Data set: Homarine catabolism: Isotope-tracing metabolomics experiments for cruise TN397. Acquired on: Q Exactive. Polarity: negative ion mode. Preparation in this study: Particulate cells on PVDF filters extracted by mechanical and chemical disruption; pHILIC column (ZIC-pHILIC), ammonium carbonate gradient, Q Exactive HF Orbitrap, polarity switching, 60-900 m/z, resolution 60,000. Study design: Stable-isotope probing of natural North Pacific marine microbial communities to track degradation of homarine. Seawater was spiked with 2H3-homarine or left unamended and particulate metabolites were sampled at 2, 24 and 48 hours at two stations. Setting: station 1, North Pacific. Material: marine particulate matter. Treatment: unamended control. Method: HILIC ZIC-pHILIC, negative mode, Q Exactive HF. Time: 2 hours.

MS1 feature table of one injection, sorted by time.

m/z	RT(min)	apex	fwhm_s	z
228.0697	1.11	5.6e4	7	-
239.1130	1.11	5.4e4	72	-
96.0444	1.11	5.4e4	20	-
178.0616	1.11	5.2e4	7	-
150.0301	1.11	5.1e4	15	-
159.0304	1.11	5.1e4	5	-
218.1047	1.11	4.7e4	8	-
170.0467	1.11	4.4e4	9	-
311.1691	1.13	5.2e4	7	-
61.0007	1.18	5.2e5	37	-
479.0707	1.18	6.8e4	7	-
429.0732	1.21	8.8e4	9	-
336.3279	1.21	7.5e4	50	-
426.9680	1.22	1.2e5	8	-
265.1485	1.22	6.0e4	10	-
201.0694	1.22	4.7e4	6	-
298.9432	1.24	4.1e5	6	-
134.0714	1.24	2.4e5	13	-
365.0606	1.24	1.8e5	7	-
379.0765	1.24	9.4e4	7	-
138.0300	1.24	9.2e4	89	-
164.0459	1.24	7.6e4	32	-
443.0893	1.24	6.8e4	8	-
164.0572	1.24	6.8e4	10	-
176.0572	1.24	6.4e4	9	-
331.0589	1.24	5.9e4	8	-
415.0578	1.24	5.4e4	6	-
351.0453	1.25	4.2e5	7	-
301.0483	1.27	3.5e5	6	-
315.0642	1.27	2.2e5	7	-
277.1810	1.27	5.8e4	10	-
143.0355	1.27	5.7e4	18	-
151.0698	1.27	5.1e4	8	-
116.9334	1.27	4.7e4	8	-
287.0327	1.28	1.7e5	7	-
445.2117	1.28	5.6e4	9	-
309.1710	1.30	3.0e5	9	1
349.2025	1.30	2.5e5	12	-
227.2017	1.30	1.5e5	14	-
387.1697	1.30	1.3e5	9	-
239.1289	1.30	1.2e5	7	-
269.2127	1.30	7.0e4	9	-
225.1860	1.30	6.7e4	6	-
251.0513	1.30	5.7e4	7	-
237.0356	1.31	4.4e5	6	-
335.1869	1.31	1.3e5	11	-
343.1553	1.31	6.4e4	7	-
277.1447	1.31	6.2e4	10	-
359.2232	1.31	5.7e4	9	-
213.1859	1.31	5.1e4	5	-
323.1868	1.31	5.1e4	12	-
473.2831	1.31	4.5e4	5	-
331.1919	1.33	1.1e5	17	-
213.0891	1.33	7.5e4	10	-
317.2126	1.33	4.8e4	4	-
135.0303	1.35	9.2e4	17	-
72.9919	1.35	7.8e4	85	-
139.0167	1.35	7.5e4	5	-
228.0889	1.35	6.5e4	61	-
201.1492	1.35	6.4e4	7	-
347.1504	1.35	5.6e4	14	-
179.0708	1.36	3.0e5	5	-
313.1815	1.36	1.6e5	11	-
185.1542	1.36	1.6e5	10	-
203.0133	1.36	1.5e5	6	-
329.1281	1.36	1.4e5	7	-
61.9981	1.36	1.4e5	135	-
171.0093	1.36	1.3e5	6	-
377.2338	1.36	1.1e5	7	-
61.0056	1.36	1.0e5	7	-
365.1975	1.36	9.0e4	7	-
315.1969	1.36	8.7e4	12	-
345.1711	1.36	7.6e4	15	-
299.1655	1.36	6.3e4	7	-
305.1762	1.36	5.8e4	8	-
337.1661	1.36	4.8e4	7	-
209.1542	1.36	4.6e4	8	-
477.2498	1.36	4.3e4	6	-
162.9817	1.38	5.2e5	5	-
61.0019	1.38	2.5e5	4	-
118.9915	1.38	1.7e5	5	-
120.0193	1.38	1.2e5	7	-
347.1869	1.38	1.1e5	12	-
119.0104	1.38	1.0e5	4	-
158.0716	1.38	8.7e4	41	-
93.0196	1.38	8.4e4	18	-
221.1545	1.38	8.1e4	23	-
331.1555	1.38	8.0e4	14	-
139.0616	1.38	7.5e4	8	-
187.0734	1.38	5.4e4	19	-
319.1920	1.38	5.1e4	16	-
313.1451	1.39	1.2e5	11	-
333.2075	1.39	9.2e4	13	-
401.0882	1.39	9.2e4	7	-
114.9352	1.39	8.7e4	24	-
187.1335	1.39	8.4e4	9	-
315.1607	1.39	8.2e4	12	-
461.2555	1.39	6.4e4	7	-
253.1448	1.39	5.6e4	7	-
169.1227	1.39	5.2e4	11	-
148.9518	1.41	1.1e5	3	-
225.1132	1.41	9.9e4	5	-
333.1714	1.41	9.6e4	13	-
349.1664	1.41	6.8e4	10	-
339.1821	1.41	4.5e4	8	-
173.0049	1.42	2.9e5	7	-
173.1177	1.42	1.7e5	7	-
213.1494	1.42	9.3e4	8	-
317.1764	1.42	8.2e4	13	-
155.0355	1.42	6.1e4	17	-
170.0467	1.42	5.3e4	7	-
329.1762	1.44	1.1e5	13	-
115.0291	1.44	1.0e5	9	-
221.0819	1.44	8.3e4	11	-
211.1336	1.44	8.2e4	8	-
112.0142	1.44	7.0e4	42	-
211.9119	1.44	6.7e4	12	-
68.0242	1.44	6.4e4	14	-
99.0440	1.44	5.0e4	40	-
124.0346	1.44	4.8e4	15	-
212.2357	1.44	4.5e4	8	-
351.1816	1.44	4.3e4	14	-
129.0148	1.45	1.1e5	6	-
199.0974	1.47	2.0e5	5	-
177.0915	1.47	1.5e5	8	-
225.0073	1.47	7.6e4	7	-
230.1049	1.47	4.7e4	10	-
289.1297	1.48	1.0e5	8	-
159.1019	1.48	9.2e4	7	-
199.1337	1.48	6.9e4	13	-
259.1187	1.48	6.6e4	6	-
173.0225	1.50	2.8e5	6	-
122.0349	1.52	3.2e5	10	-
179.0344	1.52	2.1e5	7	-
146.0545	1.52	7.7e4	6	-
117.0448	1.52	6.3e4	6	-
351.2180	1.52	4.9e4	10	-
419.2082	1.53	1.4e5	11	-
141.0912	1.53	9.3e4	6	-
178.0727	1.53	5.8e4	6	-
291.1607	1.55	2.4e5	8	-
214.0806	1.55	1.3e5	23	-
141.0006	1.55	1.1e5	24	-
163.0757	1.55	8.9e4	18	-
80.0242	1.55	8.2e4	16	-
216.9654	1.55	7.7e4	6	-
375.1663	1.55	6.6e4	9	-
96.0444	1.55	5.1e4	30	-
176.0824	1.55	4.9e4	8	-
185.0816	1.56	2.7e5	6	-
214.9686	1.56	2.1e5	6	-
242.1763	1.56	1.4e5	9	-
165.0187	1.56	1.1e5	6	-
185.1178	1.56	8.9e4	10	-
159.0068	1.58	2.6e5	6	-
157.0101	1.58	1.7e5	7	-
151.0393	1.58	1.3e5	6	-
222.9698	1.58	6.1e4	9	-
212.2357	1.58	5.9e4	8	-
148.1125	1.58	4.7e4	9	-
129.0911	1.59	5.5e5	6	-
122.0349	1.59	3.9e5	32	-
156.0559	1.59	1.0e5	23	-
134.0588	1.59	9.1e4	13	-
203.0932	1.59	9.1e4	12	-
117.0910	1.59	9.0e4	37	-
117.0194	1.59	8.9e4	17	-
137.0459	1.59	8.6e4	28	-
199.0735	1.59	8.4e4	27	-
248.7660	1.59	8.1e4	19	-
174.0666	1.59	8.1e4	35	-
112.0505	1.59	7.8e4	17	-
163.1122	1.59	7.7e4	14	-
249.1781	1.59	6.6e4	19	-
229.1081	1.59	6.6e4	6	-
96.0192	1.59	6.4e4	20	-
99.0553	1.59	5.8e4	24	-
237.0893	1.59	4.8e4	12	-
87.0440	1.61	4.6e5	45	-
154.0866	1.61	1.2e5	127	-
329.1245	1.61	8.0e4	10	-
213.1131	1.61	4.2e4	8	-
171.1020	1.63	2.6e5	15	-
145.0861	1.63	1.3e5	8	-
289.1449	1.63	1.1e5	6	-
209.0819	1.63	9.3e4	10	-
211.9118	1.63	7.8e4	9	-
421.1722	1.63	7.1e4	8	-
187.0976	1.63	5.2e4	18	-
61.0176	1.64	5.2e5	6	-
241.1083	1.64	9.0e4	12	-
153.0913	1.64	7.8e4	17	-
112.0394	1.64	6.2e4	28	-
111.0077	1.64	5.1e4	5	-
239.0924	1.64	4.9e4	17	-
126.0663	1.64	4.4e4	12	-
76.9868	1.66	3.3e5	11	-
100.0029	1.66	5.9e4	15	-
94.0035	1.66	5.3e4	6	-
139.0616	1.66	5.0e4	6	-
112.9845	1.67	2.2e5	5	-
165.0403	1.67	8.7e4	9	-
146.0463	1.67	5.8e4	16	-
127.0755	1.67	5.6e4	7	-
169.0513	1.67	5.3e4	5	-
215.0923	1.69	1.7e5	6	-
225.0768	1.69	9.9e4	11	-
216.0889	1.69	9.6e4	6	-
179.0344	1.69	9.3e4	5	-
152.0344	1.69	6.2e4	7	-
287.1141	1.69	6.0e4	5	-
136.9475	1.69	5.4e4	14	-
300.1821	1.70	1.6e5	9	-
188.9511	1.70	1.4e5	5	-
190.9481	1.70	1.3e5	4	-
61.0270	1.72	1.2e5	32	-
255.0875	1.72	9.3e4	7	-
119.0493	1.72	6.4e4	13	-
101.0345	1.72	6.0e4	19	-
61.0431	1.72	5.7e4	5	-
137.0711	1.72	4.6e4	6	-
187.1335	1.73	6.4e4	13	-
155.0706	1.73	4.2e4	16	-
89.0417	1.75	8.6e4	8	-
277.1294	1.75	7.2e4	10	-
375.1303	1.75	5.8e4	8	-
224.9847	1.76	1.5e5	6	-
199.0974	1.76	8.7e4	14	-
83.0433	1.76	4.6e4	10	-
137.0235	1.78	2.3e5	6	-
129.0547	1.78	1.7e5	12	-
179.0379	1.78	1.2e5	5	-
199.0068	1.78	1.0e5	5	-
211.0973	1.78	1.0e5	15	-
147.0837	1.78	5.6e4	6	-
238.1276	1.78	5.3e4	5	-
241.0720	1.78	5.1e4	15	-
473.2834	1.78	5.1e4	5	-
154.9897	1.78	4.5e4	4	-
124.0354	1.78	4.2e4	11	-
287.1293	1.79	1.4e5	8	-
180.0329	1.79	6.8e4	5	-
183.1021	1.79	6.6e4	24	-
223.0973	1.79	5.4e4	8	-
169.0137	1.79	4.9e4	6	-
305.1245	1.81	1.7e5	9	-
169.0864	1.81	6.8e4	21	-
160.0835	1.82	9.7e4	10	-
239.1400	1.82	9.0e4	61	-
171.0114	1.84	3.5e5	5	-
325.1852	1.84	4.8e4	6	-
98.9547	1.85	4.4e5	7	-
138.0187	1.85	1.5e5	9	-
125.0711	1.85	8.4e4	15	-
188.0574	1.85	8.1e4	29	-
121.0590	1.85	6.7e4	81	-
124.0586	1.85	5.9e4	7	-
113.0597	1.85	5.5e4	16	-
187.0733	1.85	5.5e4	22	-
111.0441	1.85	4.8e4	13	-
61.0174	1.87	5.3e5	7	-
284.2679	1.87	1.3e5	70	-
61.0270	1.87	1.0e5	19	-
152.0458	1.87	9.2e4	12	-
170.9962	1.87	7.6e4	47	-
116.9334	1.87	5.2e4	6	-
131.0704	1.88	2.9e5	6	-
199.1047	1.88	2.8e5	15	2
399.2155	1.88	5.7e4	15	-
138.0664	1.90	3.3e5	27	-
84.0080	1.90	2.1e5	122	-
431.2441	1.90	1.8e5	18	1
94.0035	1.90	1.0e5	8	-
213.0434	1.90	9.9e4	7	-
164.0459	1.90	8.5e4	10	-
149.0825	1.90	8.5e4	12	-
80.0242	1.90	8.2e4	12	-
117.0194	1.90	7.1e4	18	-
150.0300	1.90	7.0e4	8	-
147.0304	1.90	6.3e4	10	-
228.0697	1.90	6.0e4	6	-
68.0242	1.90	5.9e4	15	-
227.2019	1.90	5.9e4	12	-
219.0523	1.90	5.8e4	5	-
211.0734	1.90	5.0e4	12	-
110.0712	1.90	4.7e4	11	-
93.0334	1.91	4.4e5	57	-
61.0018	1.91	2.4e5	10	-
61.0360	1.91	1.1e5	37	-
221.1546	1.91	4.7e4	14	-
291.1089	1.93	1.1e5	10	-
167.0195	1.93	5.6e4	6	-
215.1180	1.95	4.1e5	17	-
157.0862	1.95	1.3e5	23	-
398.2103	1.95	1.3e5	19	-
173.1177	1.95	6.3e4	8	-
197.0818	1.95	5.7e4	16	-
146.0463	1.96	7.3e4	10	-
155.0352	1.96	6.9e4	41	-
245.1031	1.98	1.8e5	7	-
215.6198	1.99	1.2e5	16	-
134.0588	1.99	6.1e4	34	-
115.0046	1.99	4.5e4	7	-
210.0783	2.01	6.6e4	33	-
169.0505	2.01	6.1e4	14	-
149.0824	2.01	6.1e4	14	-
176.0572	2.01	4.4e4	10	-
387.2185	2.01	4.2e4	5	-
115.0390	2.02	1.5e5	8	-
127.0755	2.02	5.0e4	9	-
96.0192	2.02	4.6e4	9	-
175.0019	2.05	6.9e4	5	-
101.0345	2.05	5.7e4	12	-
239.1129	2.05	4.7e4	29	-
162.9022	2.07	5.2e4	5	-
222.9698	2.07	4.1e4	15	-
151.0392	2.10	1.1e5	7	-
237.1243	2.11	4.3e5	129	1
157.0114	2.11	5.7e4	23	-
99.0553	2.11	4.6e4	17	-
193.1078	2.13	1.3e5	6	-
120.0193	2.13	1.1e5	15	-
213.0893	2.13	1.0e5	19	-
117.0195	2.13	9.4e4	11	-
105.0547	2.13	8.6e4	5	-
176.0938	2.13	5.7e4	20	-
211.0735	2.13	5.5e4	8	-
61.0270	2.14	1.0e5	25	-
114.9352	2.14	8.2e4	19	-
338.2455	2.14	5.5e4	12	-
61.0019	2.16	2.6e5	6	-
187.0612	2.16	1.3e5	13	-
199.0610	2.16	1.2e5	14	-
110.0237	2.16	7.7e4	98	-
127.0391	2.16	6.5e4	22	-
97.0648	2.16	6.2e4	12	-
196.0625	2.16	5.7e4	27	-
123.9918	2.16	4.4e4	5	-
156.9957	2.17	8.4e4	5	-
201.1241	2.17	5.9e4	15	-
131.0706	2.17	4.6e4	4	-
151.0617	2.19	9.8e4	10	-
283.1188	2.19	8.0e4	8	-
122.0349	2.20	4.3e5	10	-
111.0553	2.20	4.0e5	18	-
152.9855	2.20	1.1e5	6	-
169.0511	2.20	6.7e4	19	-
123.0190	2.20	6.6e4	15	-
108.0557	2.22	2.7e5	15	-
314.0846	2.22	6.7e4	5	-
92.0206	2.23	5.0e5	5	-
149.0460	2.23	1.9e5	13	-
161.0824	2.23	1.5e5	12	-
159.1020	2.23	1.3e5	4	-
91.9560	2.23	1.3e5	5	-
191.0933	2.23	1.2e5	18	-
216.0890	2.23	1.1e5	14	-
146.0463	2.23	9.9e4	12	-
189.0177	2.23	9.3e4	4	-
203.0931	2.23	8.1e4	15	-
201.0890	2.23	6.1e4	11	-
150.0300	2.23	5.5e4	21	-
111.0077	2.23	5.4e4	7	-
245.0669	2.25	1.7e5	5	-
417.2287	2.25	1.5e5	8	-
173.0456	2.25	1.2e5	13	-
117.0197	2.25	1.0e5	5	-
61.0045	2.25	9.7e4	6	-
204.0887	2.25	9.0e4	14	-
228.0889	2.25	7.0e4	23	-
199.0735	2.25	6.3e4	29	-
225.1608	2.26	1.5e5	7	-
187.0977	2.26	4.8e4	12	-
97.0284	2.26	4.7e4	9	-
193.0727	2.26	4.4e4	8	-
115.0027	2.26	4.2e4	5	-
231.0871	2.26	4.2e4	6	-
129.0548	2.28	5.6e5	5	-
357.0620	2.28	4.2e5	4	-
117.0547	2.28	2.5e5	7	-
127.0026	2.28	1.7e5	3	-
99.0440	2.28	1.5e5	5	-
175.0864	2.28	1.5e5	5	-
201.0768	2.28	1.5e5	5	-
216.1075	2.28	1.3e5	6	-
143.0705	2.28	1.2e5	15	-
181.0865	2.28	1.1e5	8	-
174.0968	2.28	1.0e5	6	-
365.1970	2.28	7.9e4	5	-
187.1084	2.28	7.9e4	4	-
248.7666	2.28	6.5e4	24	-
113.0233	2.28	6.1e4	9	-
124.0388	2.28	5.7e4	7	-
249.1777	2.28	5.6e4	10	-
186.1132	2.29	2.9e5	4	-
143.0340	2.29	2.3e5	4	-
215.0999	2.29	2.2e5	5	-
99.0076	2.29	1.8e5	5	-
182.0942	2.29	1.6e5	5	-
213.0120	2.29	1.3e5	5	-
